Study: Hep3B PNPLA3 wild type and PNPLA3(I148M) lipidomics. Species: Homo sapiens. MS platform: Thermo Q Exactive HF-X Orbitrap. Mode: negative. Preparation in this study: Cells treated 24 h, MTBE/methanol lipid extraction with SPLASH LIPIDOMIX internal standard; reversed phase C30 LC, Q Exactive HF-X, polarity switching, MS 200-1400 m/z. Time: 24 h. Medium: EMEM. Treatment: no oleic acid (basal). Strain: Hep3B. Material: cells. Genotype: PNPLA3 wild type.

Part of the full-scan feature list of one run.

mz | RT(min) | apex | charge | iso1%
807.595 | 15.99 | 4.2e4 | - | -
1076.889 | 15.99 | 4.1e4 | - | -
207.915 | 15.99 | 4.0e4 | - | -
243.160 | 15.99 | 4.0e4 | - | -
1035.623 | 16.01 | 2.0e5 | 1 | 49
961.619 | 16.01 | 1.9e5 | 1 | 54
823.629 | 16.01 | 7.0e4 | - | -
1104.612 | 16.01 | 5.7e4 | - | -
845.668 | 16.01 | 5.0e4 | - | -
1618.320 | 16.02 | 9.4e4 | 1 | 91
1029.606 | 16.02 | 9.4e4 | - | -
874.632 | 16.02 | 8.5e4 | 1 | 67
795.589 | 16.02 | 5.3e4 | - | -
917.696 | 16.02 | 4.7e4 | 1 | 85
658.478 | 16.02 | 4.6e4 | - | -
826.635 | 16.02 | 4.5e4 | - | -
1687.308 | 16.02 | 4.1e4 | - | -
822.636 | 16.04 | 6.5e4 | - | -
1171.597 | 16.04 | 5.2e4 | 1 | 62
780.592 | 16.04 | 4.5e4 | - | -
816.573 | 16.04 | 4.2e4 | - | -
883.692 | 16.05 | 2.3e5 | - | -
640.589 | 16.05 | 1.5e5 | 1 | 39
708.577 | 16.05 | 1.5e5 | - | -
800.611 | 16.05 | 1.3e5 | 1 | 36
1103.611 | 16.05 | 9.2e4 | - | -
866.590 | 16.05 | 7.9e4 | - | -
858.629 | 16.05 | 7.8e4 | - | -
1097.592 | 16.05 | 6.4e4 | 1 | 68
1165.580 | 16.05 | 5.5e4 | - | -
1646.339 | 16.05 | 5.2e4 | - | -
1278.849 | 16.05 | 4.8e4 | - | -
868.689 | 16.05 | 4.5e4 | - | -
954.643 | 16.05 | 4.1e4 | - | -
900.600 | 16.05 | 4.0e4 | - | -
778.619 | 16.07 | 2.4e5 | 1 | 60
918.623 | 16.07 | 1.2e5 | 1 | 61
888.662 | 16.07 | 8.9e4 | - | -
742.575 | 16.07 | 4.3e4 | - | -
267.010 | 16.07 | 4.0e4 | - | -
710.628 | 16.08 | 1.7e5 | 1 | 61
894.660 | 16.08 | 1.0e5 | 1 | 59
707.583 | 16.08 | 6.3e4 | - | -
936.671 | 16.10 | 1.3e5 | 1 | 62
1277.846 | 16.10 | 7.4e4 | - | -
836.629 | 16.10 | 7.2e4 | - | -
786.601 | 16.10 | 5.4e4 | - | -
788.545 | 16.10 | 5.1e4 | - | -
867.594 | 16.10 | 5.1e4 | - | -
742.633 | 16.11 | 5.6e4 | - | -
1055.732 | 16.11 | 4.8e4 | - | -
902.609 | 16.11 | 4.6e4 | - | -
1451.860 | 16.13 | 2.7e5 | 1 | 75
945.639 | 16.13 | 8.1e4 | - | -
760.607 | 16.13 | 5.6e4 | - | -
686.509 | 16.13 | 4.2e4 | - | -
835.627 | 16.14 | 2.6e5 | - | -
695.595 | 16.14 | 1.7e5 | 1 | 38
668.576 | 16.14 | 1.7e5 | 1 | 52
632.599 | 16.14 | 1.6e5 | 1 | 52
1004.725 | 16.14 | 1.5e5 | 1 | 62
1337.865 | 16.14 | 1.2e5 | - | -
1519.845 | 16.14 | 5.3e4 | - | -
863.646 | 16.14 | 5.3e4 | - | -
1373.842 | 16.14 | 5.2e4 | 1 | 75
713.537 | 16.14 | 5.1e4 | - | -
792.586 | 16.16 | 1.6e5 | 1 | 48
769.623 | 16.16 | 4.8e4 | - | -
659.455 | 16.16 | 4.4e4 | - | -
1539.351 | 16.16 | 4.3e4 | - | -
776.603 | 16.17 | 2.0e5 | 1 | 38
662.609 | 16.17 | 7.8e4 | - | -
299.259 | 16.17 | 4.3e4 | - | -
890.589 | 16.19 | 3.3e5 | 1 | 47
708.615 | 16.19 | 1.7e5 | 1 | 40
808.667 | 16.19 | 1.2e5 | 1 | 55
407.169 | 16.19 | 9.2e4 | - | -
1150.783 | 16.19 | 7.8e4 | 1 | 91
841.628 | 16.19 | 5.9e4 | - | -
952.560 | 16.19 | 5.5e4 | - | -
757.647 | 16.19 | 4.6e4 | - | -
946.644 | 16.19 | 4.5e4 | - | -
1264.774 | 16.20 | 1.3e5 | 1 | 68
1338.871 | 16.20 | 8.6e4 | 1 | 55
958.577 | 16.20 | 8.4e4 | 1 | 63
844.651 | 16.20 | 8.1e4 | 1 | 57
839.620 | 16.20 | 5.2e4 | - | -
312.172 | 16.20 | 4.1e4 | - | -
778.639 | 16.22 | 8.0e4 | - | -
684.616 | 16.23 | 7.7e4 | 1 | 63
629.443 | 16.23 | 6.4e4 | - | -
1510.934 | 16.23 | 6.3e4 | 1 | 89
764.603 | 16.25 | 2.5e5 | 1 | 43
752.603 | 16.25 | 1.1e5 | 1 | 57
747.618 | 16.26 | 1.5e5 | - | -
696.615 | 16.26 | 1.2e5 | 1 | 46
692.619 | 16.26 | 8.4e4 | - | -
1307.856 | 16.28 | 1.5e5 | 1 | 78
1009.624 | 16.28 | 4.7e4 | - | -
800.672 | 16.31 | 6.0e4 | - | -
595.325 | 16.31 | 4.7e4 | - | -
868.688 | 16.32 | 2.1e5 | 1 | 54
640.589 | 16.32 | 9.0e4 | - | -
943.712 | 16.32 | 4.8e4 | - | -
704.620 | 16.34 | 3.3e5 | 1 | 44
830.675 | 16.34 | 1.9e5 | - | -
1197.611 | 16.34 | 5.2e4 | - | -
1670.351 | 16.34 | 5.0e4 | 1 | 112
874.664 | 16.34 | 4.9e4 | - | -
1130.629 | 16.34 | 4.6e4 | - | -
1124.612 | 16.34 | 4.2e4 | - | -
993.651 | 16.35 | 3.0e5 | 1 | 59
772.607 | 16.35 | 2.4e5 | 1 | 47
1061.638 | 16.35 | 1.5e5 | 1 | 54
642.560 | 16.35 | 1.1e5 | 1 | 29
710.630 | 16.35 | 8.9e4 | 1 | 68
669.580 | 16.35 | 7.4e4 | 1 | 50
606.583 | 16.35 | 7.3e4 | - | -
847.648 | 16.35 | 7.1e4 | - | -
1055.621 | 16.35 | 6.1e4 | 1 | 73
242.994 | 16.35 | 5.6e4 | - | -
894.621 | 16.36 | 1.3e5 | 1 | 73
928.679 | 16.36 | 1.0e5 | - | -
778.617 | 16.36 | 7.9e4 | 1 | 65
971.656 | 16.36 | 5.7e4 | 1 | 73
941.637 | 16.36 | 5.2e4 | 1 | 81
748.617 | 16.36 | 4.5e4 | - | -
1191.595 | 16.36 | 4.1e4 | 1 | 69
799.665 | 16.38 | 7.8e4 | - | -
920.638 | 16.38 | 4.2e4 | 1 | 74
1034.737 | 16.39 | 2.5e5 | 1 | 63
987.634 | 16.39 | 1.0e5 | - | -
1123.609 | 16.39 | 5.7e4 | - | -
634.578 | 16.39 | 5.1e4 | - | -
983.841 | 16.41 | 1.4e5 | 1 | 64
734.593 | 16.41 | 6.7e4 | - | -
666.605 | 16.41 | 5.7e4 | - | -
988.731 | 16.41 | 4.6e4 | 1 | 75
844.608 | 16.42 | 3.2e5 | 1 | 45
1051.828 | 16.42 | 1.1e5 | 1 | 68
850.633 | 16.42 | 8.2e4 | 1 | 51
1221.821 | 16.44 | 1.0e5 | 1 | 56
939.680 | 16.45 | 7.0e4 | 1 | 55
1310.751 | 16.45 | 5.8e4 | - | -
1175.817 | 16.45 | 4.3e4 | 1 | 58
1134.787 | 16.47 | 2.6e5 | 1 | 75
830.608 | 16.47 | 2.0e5 | 1 | 43
1316.767 | 16.47 | 2.0e5 | 1 | 76
1170.766 | 16.47 | 1.3e5 | 1 | 76
528.470 | 16.47 | 8.3e4 | - | -
1384.755 | 16.47 | 8.2e4 | 1 | 87
737.580 | 16.47 | 7.6e4 | 1 | 41
812.619 | 16.47 | 7.5e4 | - | -
1264.752 | 16.47 | 5.7e4 | 1 | 105
1197.785 | 16.47 | 5.7e4 | 1 | 75
902.666 | 16.47 | 4.2e4 | - | -
1238.750 | 16.47 | 4.2e4 | 1 | 74
1494.943 | 16.48 | 5.5e4 | 1 | 72
760.608 | 16.50 | 2.7e5 | 1 | 69
834.679 | 16.53 | 3.7e5 | 1 | 24
910.660 | 16.53 | 3.6e5 | 1 | 64
796.667 | 16.53 | 1.5e5 | - | -
695.596 | 16.53 | 7.9e4 | 1 | 33
248.945 | 16.53 | 4.6e4 | - | -
753.532 | 16.53 | 4.6e4 | 1 | 50
668.577 | 16.54 | 1.3e5 | - | -
632.599 | 16.54 | 1.0e5 | 1 | 53
685.544 | 16.54 | 5.6e4 | - | -
828.693 | 16.54 | 5.5e4 | - | -
792.582 | 16.54 | 4.6e4 | - | -
978.646 | 16.54 | 4.3e4 | - | -
670.575 | 16.54 | 4.2e4 | - | -
864.671 | 16.54 | 4.0e4 | - | -
898.700 | 16.56 | 1.6e5 | 1 | 50
942.688 | 16.56 | 5.1e4 | - | -
1291.862 | 16.57 | 1.7e5 | 1 | 77
1165.767 | 16.59 | 9.4e4 | 1 | 75
730.577 | 16.60 | 6.0e4 | 1 | 59
708.615 | 16.60 | 4.6e4 | - | -
776.602 | 16.62 | 5.1e4 | - | -
824.618 | 16.63 | 2.0e5 | 1 | 56
778.638 | 16.63 | 4.9e4 | - | -
756.592 | 16.65 | 2.9e5 | 1 | 50
719.587 | 16.65 | 7.8e4 | - | -
894.663 | 16.66 | 7.0e4 | - | -
624.594 | 16.68 | 2.4e5 | 1 | 52
848.617 | 16.68 | 2.3e5 | 1 | 51
786.601 | 16.68 | 9.8e4 | 1 | 43
214.366 | 16.68 | 9.5e4 | - | -
666.604 | 16.69 | 2.5e5 | 1 | 32
728.641 | 16.69 | 2.0e5 | 1 | 27
796.630 | 16.69 | 1.8e5 | 1 | 26
697.961 | 16.69 | 6.7e4 | - | -
718.615 | 16.69 | 6.2e4 | - | -
1397.888 | 16.69 | 5.9e4 | 1 | 89
877.702 | 16.69 | 5.0e4 | - | -
582.881 | 16.69 | 4.8e4 | - | -
229.144 | 16.69 | 4.7e4 | - | -
235.932 | 16.69 | 4.1e4 | - | -
778.659 | 16.71 | 1.9e5 | 1 | 46
